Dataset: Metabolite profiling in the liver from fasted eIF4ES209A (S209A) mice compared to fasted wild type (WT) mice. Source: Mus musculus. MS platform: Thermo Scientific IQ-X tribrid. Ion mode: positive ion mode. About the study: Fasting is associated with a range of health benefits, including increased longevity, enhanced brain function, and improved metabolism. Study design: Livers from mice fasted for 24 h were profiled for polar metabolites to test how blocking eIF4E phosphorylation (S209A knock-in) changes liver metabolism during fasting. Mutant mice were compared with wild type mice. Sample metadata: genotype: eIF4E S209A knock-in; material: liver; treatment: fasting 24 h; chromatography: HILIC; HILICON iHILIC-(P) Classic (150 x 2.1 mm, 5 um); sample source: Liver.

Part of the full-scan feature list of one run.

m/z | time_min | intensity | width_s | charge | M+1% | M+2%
202.886 | 14.25 | 2.4e4 | 44 | - | - | -
89.107 | 14.33 | 6.1e4 | 33 | - | - | -
870.531 | 14.33 | 2.8e4 | 21 | - | - | -
218.896 | 14.33 | 2.6e4 | 91 | - | - | -
252.144 | 14.36 | 1.5e5 | 240 | - | - | -
81.045 | 14.36 | 1.2e5 | 224 | - | - | -
100.112 | 14.36 | 1.1e5 | 229 | - | - | -
230.140 | 14.36 | 1.0e5 | 167 | 1 | 18 | -
84.081 | 14.36 | 5.5e4 | 82 | - | - | -
308.091 | 14.36 | 4.9e4 | 156 | - | - | -
234.918 | 14.36 | 4.2e4 | 98 | - | - | -
180.904 | 14.36 | 3.9e4 | 49 | - | - | -
203.223 | 14.36 | 3.5e4 | 161 | - | - | -
88.022 | 14.36 | 2.8e4 | 197 | - | - | -
714.643 | 14.36 | 2.8e4 | 30 | - | - | -
274.911 | 14.36 | 2.7e4 | 66 | - | - | -
714.727 | 14.36 | 2.6e4 | 14 | - | - | -
201.160 | 14.36 | 2.6e4 | 143 | - | - | -
167.093 | 14.36 | 2.4e4 | 131 | - | - | -
112.087 | 14.38 | 2.9e5 | 73 | - | - | -
127.073 | 14.38 | 7.2e4 | 96 | - | - | -
252.049 | 14.38 | 6.1e4 | 139 | - | - | -
132.066 | 14.38 | 3.2e4 | 183 | - | - | -
99.092 | 14.38 | 2.5e4 | 242 | - | - | -
72.081 | 14.41 | 9.7e4 | 243 | - | - | -
132.102 | 14.41 | 9.2e4 | 247 | - | - | -
257.933 | 14.41 | 4.6e4 | 112 | - | - | -
179.064 | 14.41 | 3.5e4 | 240 | - | - | -
348.071 | 14.41 | 3.4e4 | 146 | - | - | -
284.134 | 14.41 | 2.6e4 | 202 | - | - | -
979.054 | 14.46 | 2.4e4 | 17 | - | - | -
139.050 | 14.49 | 3.9e4 | 232 | - | - | -
88.076 | 14.51 | 2.1e5 | 109 | - | - | -
104.107 | 14.51 | 1.9e5 | 143 | - | - | -
199.181 | 14.54 | 3.9e5 | 242 | - | - | -
74.096 | 14.54 | 3.2e5 | 248 | - | - | -
146.165 | 14.54 | 1.9e5 | 203 | - | - | -
158.097 | 14.54 | 5.8e4 | 242 | - | - | -
174.128 | 14.54 | 5.4e4 | 240 | - | - | -
102.091 | 14.54 | 5.1e4 | 247 | - | - | -
194.118 | 14.54 | 5.0e4 | 238 | - | - | -
232.041 | 14.54 | 4.0e4 | 113 | - | - | -
160.181 | 14.54 | 3.9e4 | 199 | - | - | -
146.092 | 14.54 | 3.5e4 | 205 | - | - | -
110.060 | 14.56 | 4.6e4 | 245 | - | - | -
130.050 | 14.59 | 3.7e4 | 183 | - | - | -
242.175 | 14.59 | 3.4e4 | 187 | - | - | -
187.108 | 14.62 | 4.4e4 | 221 | - | - | -
186.944 | 14.62 | 4.2e4 | 116 | - | - | -
133.079 | 14.62 | 3.5e4 | 188 | - | - | -
870.569 | 14.62 | 3.1e4 | 16 | - | - | -
208.170 | 14.67 | 1.9e5 | 223 | - | - | -
383.219 | 14.67 | 9.6e4 | 200 | - | - | -
162.076 | 14.67 | 5.7e4 | 245 | - | - | -
147.113 | 14.67 | 4.9e4 | 123 | - | - | -
308.186 | 14.67 | 3.4e4 | 203 | - | - | -
244.191 | 14.67 | 3.3e4 | 151 | - | - | -
142.086 | 14.67 | 3.0e4 | 243 | - | - | -
218.139 | 14.67 | 2.8e4 | 154 | - | - | -
226.937 | 14.67 | 2.5e4 | 140 | - | - | -
96.064 | 14.67 | 2.4e4 | 205 | - | - | -
141.051 | 14.67 | 2.4e4 | 19 | - | - | -
164.930 | 14.70 | 4.4e4 | 164 | - | - | -
147.077 | 14.75 | 7.9e4 | 135 | - | - | -
105.074 | 14.75 | 4.0e4 | 216 | - | - | -
113.035 | 14.75 | 3.2e4 | 142 | - | - | -
186.912 | 14.75 | 2.4e4 | 87 | - | - | -
200.128 | 14.80 | 3.9e4 | 205 | - | - | -
212.165 | 14.83 | 1.4e5 | 216 | - | - | -
250.119 | 14.83 | 1.3e5 | 147 | - | - | -
200.184 | 14.83 | 5.7e4 | 213 | - | - | -
123.085 | 14.83 | 4.2e4 | 224 | - | - | -
138.066 | 14.83 | 4.1e4 | 221 | - | - | -
714.727 | 14.83 | 3.2e4 | 24 | - | - | -
323.197 | 14.83 | 3.2e4 | 197 | - | - | -
105.066 | 14.83 | 2.8e4 | 139 | - | - | -
307.202 | 14.83 | 2.6e4 | 145 | - | - | -
271.144 | 14.85 | 9.4e4 | 19 | - | - | -
180.102 | 14.88 | 2.5e4 | 167 | - | - | -
714.811 | 14.88 | 2.4e4 | 20 | - | - | -
827.018 | 14.93 | 3.2e4 | 11 | - | - | -
140.972 | 14.93 | 2.9e4 | 197 | - | - | -
297.160 | 14.93 | 2.5e4 | 57 | - | - | -
131.086 | 14.96 | 3.3e4 | 243 | - | - | -
120.972 | 15.04 | 4.1e4 | 165 | - | - | -
202.180 | 15.06 | 1.5e5 | 245 | - | - | -
128.071 | 15.06 | 1.1e5 | 245 | - | - | -
86.060 | 15.06 | 1.1e5 | 243 | - | - | -
146.081 | 15.06 | 7.7e4 | 240 | - | - | -
129.066 | 15.06 | 7.3e4 | 221 | - | - | -
142.948 | 15.06 | 5.8e4 | 186 | - | - | -
82.014 | 15.06 | 3.8e4 | 137 | - | - | -
228.196 | 15.06 | 3.8e4 | 143 | - | - | -
158.081 | 15.06 | 3.1e4 | 232 | - | - | -
212.207 | 15.06 | 2.6e4 | 72 | - | - | -
124.041 | 15.06 | 2.5e4 | 98 | - | - | -
714.644 | 15.06 | 2.5e4 | 46 | - | - | -
226.180 | 15.19 | 2.8e5 | 238 | - | - | -
198.124 | 15.19 | 8.0e4 | 243 | - | - | -
206.118 | 15.19 | 2.4e4 | 169 | - | - | -
100.024 | 15.22 | 5.7e4 | 240 | - | - | -
158.154 | 15.22 | 5.7e4 | 240 | - | - | -
313.176 | 15.22 | 4.8e4 | 218 | - | - | -
227.184 | 15.27 | 4.3e4 | 219 | - | - | -
124.059 | 15.30 | 8.6e4 | 240 | - | - | -
247.094 | 15.30 | 4.6e4 | 169 | - | - | -
209.165 | 15.30 | 2.4e4 | 145 | - | - | -
310.202 | 15.35 | 1.0e5 | 219 | - | - | -
131.118 | 15.35 | 5.2e4 | 243 | - | - | -
125.038 | 15.35 | 3.9e4 | 218 | - | - | -
322.213 | 15.35 | 2.9e4 | 216 | - | - | -
141.066 | 15.35 | 2.9e4 | 243 | - | - | -
137.046 | 15.35 | 2.8e4 | 146 | - | - | -
279.094 | 15.40 | 7.5e4 | 238 | - | - | -
257.150 | 15.40 | 6.1e4 | 221 | - | - | -
101.060 | 15.40 | 3.4e4 | 240 | - | - | -
130.159 | 15.40 | 2.7e4 | 193 | - | - | -
112.051 | 15.46 | 1.2e5 | 237 | - | - | -
288.254 | 15.46 | 5.4e4 | 153 | - | - | -
461.139 | 15.46 | 2.6e4 | 211 | - | - | -
325.213 | 15.46 | 2.5e4 | 195 | - | - | -
141.051 | 15.46 | 2.5e4 | 50 | - | - | -
194.154 | 15.48 | 1.2e5 | 200 | - | - | -
128.082 | 15.48 | 4.8e4 | 226 | - | - | -
145.134 | 15.48 | 4.8e4 | 243 | - | - | -
144.066 | 15.48 | 4.1e4 | 245 | - | - | -
110.071 | 15.48 | 3.9e4 | 245 | - | - | -
136.950 | 15.48 | 2.8e4 | 121 | - | - | -
714.560 | 15.48 | 2.7e4 | 19 | - | - | -
214.100 | 15.51 | 5.1e4 | 238 | - | - | -
150.077 | 15.51 | 3.0e4 | 218 | - | - | -
166.086 | 15.56 | 5.6e4 | 218 | - | - | -
240.143 | 15.56 | 2.7e4 | 226 | - | - | -
80.050 | 15.56 | 2.7e4 | 181 | - | - | -
112.087 | 15.64 | 2.9e5 | 110 | - | - | -
118.086 | 15.64 | 1.6e5 | 173 | - | - | -
97.991 | 15.64 | 1.3e5 | 226 | - | - | -
101.071 | 15.64 | 1.3e5 | 107 | - | - | -
149.023 | 15.64 | 1.1e5 | 245 | - | - | -
190.108 | 15.64 | 9.7e4 | 242 | - | - | -
400.245 | 15.64 | 9.5e4 | 143 | - | - | -
365.208 | 15.64 | 9.5e4 | 234 | - | - | -
90.055 | 15.64 | 9.4e4 | 221 | - | - | -
120.066 | 15.64 | 6.5e4 | 203 | - | - | -
97.076 | 15.64 | 5.0e4 | 243 | - | - | -
224.128 | 15.64 | 4.9e4 | 181 | - | - | -
405.200 | 15.64 | 4.4e4 | 150 | - | - | -
100.039 | 15.64 | 4.2e4 | 243 | - | - | -
142.098 | 15.64 | 3.5e4 | 9 | - | - | -
279.102 | 15.64 | 3.3e4 | 221 | - | - | -
157.097 | 15.64 | 3.2e4 | 227 | - | - | -
209.173 | 15.64 | 3.0e4 | 155 | - | - | -
259.191 | 15.64 | 2.8e4 | 139 | - | - | -
139.087 | 15.64 | 2.7e4 | 136 | - | - | -
154.086 | 15.64 | 2.5e4 | 142 | - | - | -
138.055 | 15.64 | 2.4e4 | 123 | - | - | -
253.148 | 15.64 | 2.4e4 | 139 | - | - | -
371.316 | 15.72 | 3.1e5 | 238 | - | - | -
239.139 | 15.72 | 2.0e5 | 237 | - | - | -
169.134 | 15.72 | 1.8e5 | 219 | - | - | -
125.071 | 15.72 | 1.4e5 | 245 | - | - | -
74.060 | 15.72 | 1.3e5 | 243 | - | - | -
111.055 | 15.72 | 1.1e5 | 243 | - | - | -
116.071 | 15.72 | 9.8e4 | 245 | - | - | -
96.044 | 15.72 | 9.2e4 | 243 | - | - | -
241.155 | 15.72 | 8.6e4 | 242 | - | - | -
102.128 | 15.72 | 6.7e4 | 224 | - | - | -
127.073 | 15.72 | 6.5e4 | 22 | - | - | -
126.066 | 15.72 | 5.3e4 | 226 | - | - | -
166.098 | 15.72 | 5.3e4 | 175 | - | - | -
269.108 | 15.72 | 4.9e4 | 227 | - | - | -
139.018 | 15.72 | 4.7e4 | 214 | - | - | -
113.107 | 15.72 | 4.6e4 | 47 | - | - | -
332.186 | 15.72 | 3.9e4 | 145 | - | - | -
309.218 | 15.72 | 3.6e4 | 151 | - | - | -
185.092 | 15.72 | 3.6e4 | 243 | - | - | -
193.134 | 15.72 | 3.5e4 | 226 | - | - | -
202.922 | 15.72 | 3.3e4 | 137 | - | - | -
150.055 | 15.72 | 2.8e4 | 8 | - | - | -
384.222 | 15.72 | 2.5e4 | 159 | - | - | -
123.058 | 15.72 | 2.5e4 | 6 | - | - | -
265.166 | 15.72 | 2.4e4 | 33 | - | - | -
83.060 | 15.74 | 1.0e5 | 245 | - | - | -
212.107 | 15.74 | 7.7e4 | 82 | - | - | -
86.096 | 15.74 | 4.9e4 | 238 | - | - | -
125.107 | 15.80 | 3.1e4 | 245 | - | - | -
212.086 | 15.85 | 4.7e4 | 9 | - | - | -
141.051 | 15.90 | 2.7e4 | 39 | - | - | -
123.040 | 16.01 | 2.1e5 | 189 | - | - | -
186.124 | 16.01 | 5.5e4 | 245 | - | - | -
96.957 | 16.01 | 5.4e4 | 200 | - | - | -
76.076 | 16.01 | 5.1e4 | 242 | - | - | -
114.055 | 16.01 | 3.9e4 | 245 | - | - | -
170.118 | 16.01 | 3.2e4 | 211 | - | - | -
111.044 | 16.01 | 2.5e4 | 154 | - | - | -
372.187 | 16.01 | 2.4e4 | 145 | - | - | -
85.076 | 16.06 | 1.5e5 | 53 | - | - | -
103.087 | 16.06 | 1.3e5 | 53 | - | - | -
143.082 | 16.06 | 4.8e4 | 245 | - | - | -
115.087 | 16.06 | 4.6e4 | 243 | - | - | -
